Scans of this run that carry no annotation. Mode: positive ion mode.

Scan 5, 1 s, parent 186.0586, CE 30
strong at m/z 186.059.
weak at m/z 93.058 106.065 168.048.

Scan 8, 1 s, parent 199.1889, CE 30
strong at m/z 199.189.
weak at m/z 74.097.

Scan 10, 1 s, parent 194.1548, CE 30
strong at m/z 194.155.
weak at m/z 98.060 135.044.

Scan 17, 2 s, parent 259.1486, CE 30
strong at m/z 100.628 114.169 123.672 200.981.
medium at m/z 150.072.

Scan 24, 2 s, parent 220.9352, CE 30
strong at m/z 90.977.

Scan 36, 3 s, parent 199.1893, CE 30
strong at m/z 199.189.
weak at m/z 74.097 83.086 100.076.

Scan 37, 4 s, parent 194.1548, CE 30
strong at m/z 194.155.
weak at m/z 98.061 135.045.

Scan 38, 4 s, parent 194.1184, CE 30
strong at m/z 194.120.
medium at m/z 135.045.
weak at m/z 98.060.

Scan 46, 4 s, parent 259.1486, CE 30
strong at m/z 80.948 183.352 200.413.
medium at m/z 97.989 176.527.

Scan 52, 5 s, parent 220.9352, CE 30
strong at m/z 90.977.
weak at m/z 95.050.

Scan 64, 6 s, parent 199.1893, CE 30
strong at m/z 199.189.
weak at m/z 74.097 100.076.

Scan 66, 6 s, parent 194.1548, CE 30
strong at m/z 194.155.
weak at m/z 98.060 135.045.

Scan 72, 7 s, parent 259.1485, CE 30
strong at m/z 170.691 200.924.

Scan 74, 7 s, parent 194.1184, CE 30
strong at m/z 194.120.
medium at m/z 135.045.
weak at m/z 98.060.

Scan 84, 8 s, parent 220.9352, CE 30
strong at m/z 90.977.
weak at m/z 95.049.

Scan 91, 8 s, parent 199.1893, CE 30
strong at m/z 199.189.
weak at m/z 74.097 83.086.

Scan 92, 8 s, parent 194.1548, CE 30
strong at m/z 194.155.
weak at m/z 98.060 135.044.

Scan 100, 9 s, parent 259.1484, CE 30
strong at m/z 72.061 100.916 109.990 201.086.

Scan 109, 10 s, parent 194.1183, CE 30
strong at m/z 194.120.
medium at m/z 135.045.
weak at m/z 98.060.

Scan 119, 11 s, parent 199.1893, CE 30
strong at m/z 199.189.
weak at m/z 74.097 100.076.

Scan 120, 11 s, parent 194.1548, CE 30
strong at m/z 194.155.
weak at m/z 98.060 135.044.

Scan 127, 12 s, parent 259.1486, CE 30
strong at m/z 81.141 156.996 197.725 202.559.

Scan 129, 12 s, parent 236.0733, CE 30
strong at m/z 219.048.
medium at m/z 104.071 141.000 236.073.
weak at m/z 136.831 223.198.

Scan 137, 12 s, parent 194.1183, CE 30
strong at m/z 194.120.
medium at m/z 135.045.
weak at m/z 98.060.

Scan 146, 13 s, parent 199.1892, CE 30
strong at m/z 199.189.
weak at m/z 74.097 100.076.

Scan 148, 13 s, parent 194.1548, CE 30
strong at m/z 194.155.
weak at m/z 98.060 135.044.

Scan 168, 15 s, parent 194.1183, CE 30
strong at m/z 194.120.
medium at m/z 135.044.
weak at m/z 98.060.

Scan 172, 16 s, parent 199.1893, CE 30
strong at m/z 199.189.
weak at m/z 74.096.

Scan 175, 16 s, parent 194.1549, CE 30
strong at m/z 194.155.
weak at m/z 98.060 135.044.

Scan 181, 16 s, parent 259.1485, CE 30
strong at m/z 88.294 93.829 153.941 201.750.

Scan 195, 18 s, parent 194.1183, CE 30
strong at m/z 194.120.
medium at m/z 135.045.
weak at m/z 98.060.

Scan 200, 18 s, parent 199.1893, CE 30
strong at m/z 199.190.
weak at m/z 74.097 100.076.

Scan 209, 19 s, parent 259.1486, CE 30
strong at m/z 73.376 83.390 128.972 201.755.

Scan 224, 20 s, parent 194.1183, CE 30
strong at m/z 194.120.
medium at m/z 135.045.

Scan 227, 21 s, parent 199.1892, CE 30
strong at m/z 199.189.
weak at m/z 74.097 100.076.

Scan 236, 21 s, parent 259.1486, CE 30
strong at m/z 80.579 122.666 128.407 147.099 201.749 218.914.

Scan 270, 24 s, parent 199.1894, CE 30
strong at m/z 199.189.
weak at m/z 74.097 109.077.

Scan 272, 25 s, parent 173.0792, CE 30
strong at m/z 173.079.
weak at m/z 173.044 173.125.

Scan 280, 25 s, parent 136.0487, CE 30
strong at m/z 136.049.
medium at m/z 91.054.
weak at m/z 80.049 121.089.

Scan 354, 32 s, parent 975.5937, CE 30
strong at m/z 510.282.
weak at m/z 975.585.

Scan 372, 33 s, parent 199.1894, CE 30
strong at m/z 199.190.
weak at m/z 74.097 83.086 156.175.

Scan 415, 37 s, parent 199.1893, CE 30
strong at m/z 199.189.
weak at m/z 74.097 100.076 196.962.

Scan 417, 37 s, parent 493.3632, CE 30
strong at m/z 250.179 266.174.

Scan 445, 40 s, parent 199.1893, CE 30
strong at m/z 199.189.
weak at m/z 74.097 83.086.

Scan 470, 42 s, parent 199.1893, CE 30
strong at m/z 199.189.
weak at m/z 74.097.

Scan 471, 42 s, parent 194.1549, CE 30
strong at m/z 194.155.
weak at m/z 98.061 135.045.

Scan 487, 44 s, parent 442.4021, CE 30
strong at m/z 102.128.
weak at m/z 341.280.

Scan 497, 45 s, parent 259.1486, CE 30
strong at m/z 85.080 96.669 117.717 202.582.

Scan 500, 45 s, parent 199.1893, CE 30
strong at m/z 199.189.
weak at m/z 74.097.

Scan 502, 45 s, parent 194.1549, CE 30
strong at m/z 194.155.
weak at m/z 98.060 135.045.

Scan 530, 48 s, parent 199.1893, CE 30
strong at m/z 199.189.
weak at m/z 74.097.

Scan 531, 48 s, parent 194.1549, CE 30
strong at m/z 194.155.
weak at m/z 98.060 135.045.

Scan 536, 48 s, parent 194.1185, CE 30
strong at m/z 194.120.
medium at m/z 135.045.
weak at m/z 98.060.

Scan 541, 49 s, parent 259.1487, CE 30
strong at m/z 76.564 158.700 191.755 200.420 228.756.
medium at m/z 130.756.

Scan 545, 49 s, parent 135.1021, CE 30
strong at m/z 111.959.

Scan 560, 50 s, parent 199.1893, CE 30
strong at m/z 199.189.
weak at m/z 74.097.

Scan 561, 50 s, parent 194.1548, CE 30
strong at m/z 194.155.
weak at m/z 98.060 135.045.

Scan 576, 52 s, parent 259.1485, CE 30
strong at m/z 81.392 145.575 201.566 228.055.
medium at m/z 72.415.

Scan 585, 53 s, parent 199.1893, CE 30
strong at m/z 199.189.
weak at m/z 74.097 83.086.

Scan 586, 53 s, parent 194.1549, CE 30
strong at m/z 194.155.
weak at m/z 98.060 135.044.

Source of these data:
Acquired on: Thermo Q Exactive Plus Orbitrap
Run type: pooled QC
Method: CSH, positive mode
This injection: material: Jejunum
Project: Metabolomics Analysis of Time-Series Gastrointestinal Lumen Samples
